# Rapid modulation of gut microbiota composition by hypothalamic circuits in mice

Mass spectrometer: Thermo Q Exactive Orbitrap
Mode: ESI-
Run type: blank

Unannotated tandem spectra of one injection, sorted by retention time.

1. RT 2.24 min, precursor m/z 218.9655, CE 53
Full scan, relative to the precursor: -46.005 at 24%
50.959 5
61.988 51
68.996 100
91.991 14
112.987 17
119.972 6
136.832 6
154.948 49
207.042 6

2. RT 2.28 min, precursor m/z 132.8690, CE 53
68.996 89
100.893 1
112.987 14
115.922 2
132.869 100

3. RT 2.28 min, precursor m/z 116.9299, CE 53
73.030 2
90.010 1
99.927 100
116.930 54

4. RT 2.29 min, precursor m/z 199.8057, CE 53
61.988 21
91.989 7
162.841 100
164.838 99
199.806 59

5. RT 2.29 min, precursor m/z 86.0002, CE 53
52.326 4
52.935 5
53.448 4
54.682 4
57.794 5
66.515 4
71.260 5
78.623 4
86.000 100

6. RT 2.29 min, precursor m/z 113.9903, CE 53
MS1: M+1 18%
55.340 4
64.529 4
65.314 5
68.996 100
69.999 88
84.209 6
95.692 6
113.990 9

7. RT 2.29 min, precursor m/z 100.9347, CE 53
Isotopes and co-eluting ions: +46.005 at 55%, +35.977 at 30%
58.534 15
84.767 18
98.017 19
100.935 100

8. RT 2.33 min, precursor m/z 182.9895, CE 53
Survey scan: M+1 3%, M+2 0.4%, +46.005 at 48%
68.996 100
112.987 27

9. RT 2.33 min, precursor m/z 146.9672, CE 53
61.988 100
87.926 3
91.994 1
102.950 1
115.922 1

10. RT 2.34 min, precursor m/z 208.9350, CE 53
52.976 48
61.988 76
68.996 96
91.991 100
92.929 74
135.174 74

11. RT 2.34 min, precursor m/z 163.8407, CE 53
54.905 8
57.130 8
57.178 7
60.573 9
66.010 100
68.453 7
88.432 10
91.265 9
93.216 9
107.186 8
129.547 11
159.410 9
163.841 51

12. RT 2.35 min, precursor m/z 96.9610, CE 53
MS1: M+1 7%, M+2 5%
78.959 5
79.958 35
91.990 1
96.961 100

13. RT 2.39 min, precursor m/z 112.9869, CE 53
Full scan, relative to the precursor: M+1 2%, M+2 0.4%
68.996 100
112.987 4

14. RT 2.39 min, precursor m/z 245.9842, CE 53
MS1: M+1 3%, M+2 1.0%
61.988 100
68.996 2

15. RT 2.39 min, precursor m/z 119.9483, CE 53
61.988 100
91.991 2
108.078 1

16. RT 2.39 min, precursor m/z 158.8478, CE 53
68.996 85
91.990 15
100.886 8
113.115 8
115.114 8
158.848 100

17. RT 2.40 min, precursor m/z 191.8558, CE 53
61.988 100
65.003 5
66.010 7
92.999 7
100.926 4
145.864 48
163.874 26
191.856 7

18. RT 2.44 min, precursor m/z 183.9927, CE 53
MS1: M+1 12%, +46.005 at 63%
68.996 100
69.999 50
86.000 2
91.991 2
98.957 2
112.987 11
113.990 21
114.093 2
137.906 9

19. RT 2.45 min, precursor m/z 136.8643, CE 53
52.073 2
61.990 2
65.998 3
74.002 2
80.966 2
83.920 2
91.992 6
92.921 5
93.035 5
99.927 8
136.864 100

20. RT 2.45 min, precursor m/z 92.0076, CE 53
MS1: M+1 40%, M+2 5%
73.103 80
74.907 80
87.900 100

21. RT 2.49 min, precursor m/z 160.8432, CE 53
91.991 1
160.843 100

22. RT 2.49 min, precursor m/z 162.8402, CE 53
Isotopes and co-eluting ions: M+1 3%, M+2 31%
61.988 4
91.993 1
118.994 2
162.840 100

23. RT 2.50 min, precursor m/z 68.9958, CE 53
60.464 100

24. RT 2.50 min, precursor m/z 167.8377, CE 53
59.970 2
66.010 4
87.994 2
91.993 6
132.869 100
167.837 6

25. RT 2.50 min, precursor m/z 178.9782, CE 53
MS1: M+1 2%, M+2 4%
56.048 4
61.977 4
84.991 100
91.989 7
91.993 8
100.927 11
156.945 4
158.953 12

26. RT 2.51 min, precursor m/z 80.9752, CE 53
52.434 100

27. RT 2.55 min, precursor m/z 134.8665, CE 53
89.949 1
99.927 8
134.867 100

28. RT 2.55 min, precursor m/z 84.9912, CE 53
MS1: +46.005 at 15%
50.201 4
50.236 4
51.131 5
60.682 4
63.360 4
64.757 4
67.443 5
74.402 5
84.991 100

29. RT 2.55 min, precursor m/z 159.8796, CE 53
61.988 49
63.095 12
69.081 13
91.993 19
109.045 15
141.869 100
159.880 46

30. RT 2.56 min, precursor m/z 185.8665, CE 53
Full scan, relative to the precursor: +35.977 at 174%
61.988 100
91.991 15
92.129 10
121.940 9
139.874 60
139.905 40
157.885 27

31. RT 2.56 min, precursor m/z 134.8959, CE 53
59.022 5
91.993 7
93.066 6
99.927 72
134.896 100

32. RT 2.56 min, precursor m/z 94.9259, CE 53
63.316 21
74.795 23
85.841 23
94.926 100

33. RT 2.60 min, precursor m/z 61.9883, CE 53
61.988 100

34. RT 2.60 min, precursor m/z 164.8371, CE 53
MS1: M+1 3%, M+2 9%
91.993 2
96.961 7
121.031 2
164.837 100

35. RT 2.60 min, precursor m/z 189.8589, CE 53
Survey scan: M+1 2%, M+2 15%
61.988 100
63.992 2
91.993 2
115.922 1
143.866 65
161.877 43
163.902 1
171.127 1
189.859 5

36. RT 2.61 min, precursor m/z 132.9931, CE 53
62.026 2
63.940 2
68.996 100
71.014 2
112.987 15
115.922 3

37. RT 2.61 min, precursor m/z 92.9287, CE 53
64.007 22
65.015 55
65.999 37
67.893 12
70.930 10
84.015 13
92.929 100

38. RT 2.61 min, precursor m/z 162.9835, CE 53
61.988 100
118.994 65

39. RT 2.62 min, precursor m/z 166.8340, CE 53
65.053 7
68.996 100
91.990 8
166.835 32

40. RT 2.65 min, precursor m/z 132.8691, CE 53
68.996 59
91.991 1
101.095 1
112.987 10
115.922 2
132.869 100

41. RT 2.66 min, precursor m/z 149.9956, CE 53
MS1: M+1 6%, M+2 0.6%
53.010 10
53.058 10
62.076 12
73.898 11
91.992 16
106.006 43
149.996 100

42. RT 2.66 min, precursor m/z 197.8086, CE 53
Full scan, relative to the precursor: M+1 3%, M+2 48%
53.916 2
61.988 32
65.975 2
68.996 10
103.977 3
108.853 2
160.843 38
162.840 100
197.809 33

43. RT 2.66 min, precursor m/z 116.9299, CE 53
73.030 1
90.010 2
99.927 100
116.930 52

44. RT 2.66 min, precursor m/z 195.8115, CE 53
60.946 2
61.988 5
76.970 3
91.992 4
99.927 2
117.930 3
129.077 2
160.843 100
177.905 2
178.904 11
195.812 24

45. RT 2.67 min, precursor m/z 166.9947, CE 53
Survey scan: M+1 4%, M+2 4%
68.996 100
76.086 6
91.989 9
95.017 6
132.869 61

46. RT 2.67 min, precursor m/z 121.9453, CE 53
61.988 100
71.911 3
91.990 5
115.072 4

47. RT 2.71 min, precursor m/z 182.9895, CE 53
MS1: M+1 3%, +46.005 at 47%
68.996 100
112.987 26

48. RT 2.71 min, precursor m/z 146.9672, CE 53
61.988 100
87.926 2
91.989 1
99.927 1
101.925 1
102.950 1
117.922 1

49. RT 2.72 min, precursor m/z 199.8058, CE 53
58.056 6
61.988 18
65.915 6
79.044 7
135.927 7
162.840 100
164.838 94
189.239 9
199.806 54

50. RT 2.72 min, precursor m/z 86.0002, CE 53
53.811 6
57.821 5
79.045 5
86.000 100

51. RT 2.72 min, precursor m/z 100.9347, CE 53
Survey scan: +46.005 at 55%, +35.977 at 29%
60.875 13
91.992 21
100.935 100

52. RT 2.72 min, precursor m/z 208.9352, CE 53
61.988 100
91.989 84
91.994 72
153.184 71
154.948 95

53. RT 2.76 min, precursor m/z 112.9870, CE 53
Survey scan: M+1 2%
68.996 100
112.987 4

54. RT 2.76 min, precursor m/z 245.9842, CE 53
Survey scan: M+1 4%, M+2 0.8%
61.988 100
68.996 2
91.991 2

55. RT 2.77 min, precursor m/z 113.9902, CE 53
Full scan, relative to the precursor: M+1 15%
51.935 5
68.996 100
69.999 96
113.990 10

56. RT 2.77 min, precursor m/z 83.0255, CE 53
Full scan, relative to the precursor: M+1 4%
54.993 6
59.705 7
59.741 7
62.479 7
72.775 6
83.026 100

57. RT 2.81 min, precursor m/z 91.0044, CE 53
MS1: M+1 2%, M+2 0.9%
71.546 83
75.349 100

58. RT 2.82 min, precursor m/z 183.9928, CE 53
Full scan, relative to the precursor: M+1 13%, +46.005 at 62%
68.996 100
69.999 50
91.993 2
98.957 2
112.987 10
113.990 25
137.907 4
168.861 2
170.151 2

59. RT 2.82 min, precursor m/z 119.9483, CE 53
61.988 100
63.933 1
91.989 2
91.994 1

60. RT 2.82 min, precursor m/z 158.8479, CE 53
68.050 8
68.996 100
91.989 11
112.986 8
158.848 90

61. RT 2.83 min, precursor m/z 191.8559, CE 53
61.988 100
63.993 4
66.010 5
88.019 4
91.987 4
92.999 8
122.914 4
145.863 32
163.875 21
191.856 8

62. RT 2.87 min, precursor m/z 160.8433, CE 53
91.991 1
116.930 1
137.052 1
152.978 1
160.843 100

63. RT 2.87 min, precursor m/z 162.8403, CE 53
61.988 6
79.994 1
91.020 1
118.994 3
162.840 100

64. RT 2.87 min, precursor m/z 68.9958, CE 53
52.493 95
53.068 95
61.348 100

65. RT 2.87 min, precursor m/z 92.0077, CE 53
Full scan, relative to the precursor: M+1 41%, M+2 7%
54.990 100
68.540 98

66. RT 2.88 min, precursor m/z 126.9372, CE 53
55.941 6
82.947 100
113.853 8

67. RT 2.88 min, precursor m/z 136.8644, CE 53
92.921 9
92.999 4
93.035 10
99.927 26
136.864 100

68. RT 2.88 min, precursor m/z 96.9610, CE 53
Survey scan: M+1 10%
59.943 1
78.960 5
79.958 36
83.872 2
96.961 100

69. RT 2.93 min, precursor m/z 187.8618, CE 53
61.988 100
91.994 1
99.927 2
141.869 70
159.880 44
187.862 6

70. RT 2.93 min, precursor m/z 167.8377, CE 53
66.010 5
91.990 5
131.871 3
132.869 100
167.838 7

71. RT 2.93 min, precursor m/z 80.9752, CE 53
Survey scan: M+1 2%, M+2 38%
60.630 100

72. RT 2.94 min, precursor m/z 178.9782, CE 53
84.991 100
90.926 5
91.992 7
100.927 12
135.107 6
158.953 11

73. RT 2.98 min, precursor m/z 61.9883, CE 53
61.988 100

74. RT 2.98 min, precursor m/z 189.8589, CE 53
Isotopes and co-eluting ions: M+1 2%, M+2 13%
61.988 100
66.949 1
143.866 58
161.877 41
189.858 6
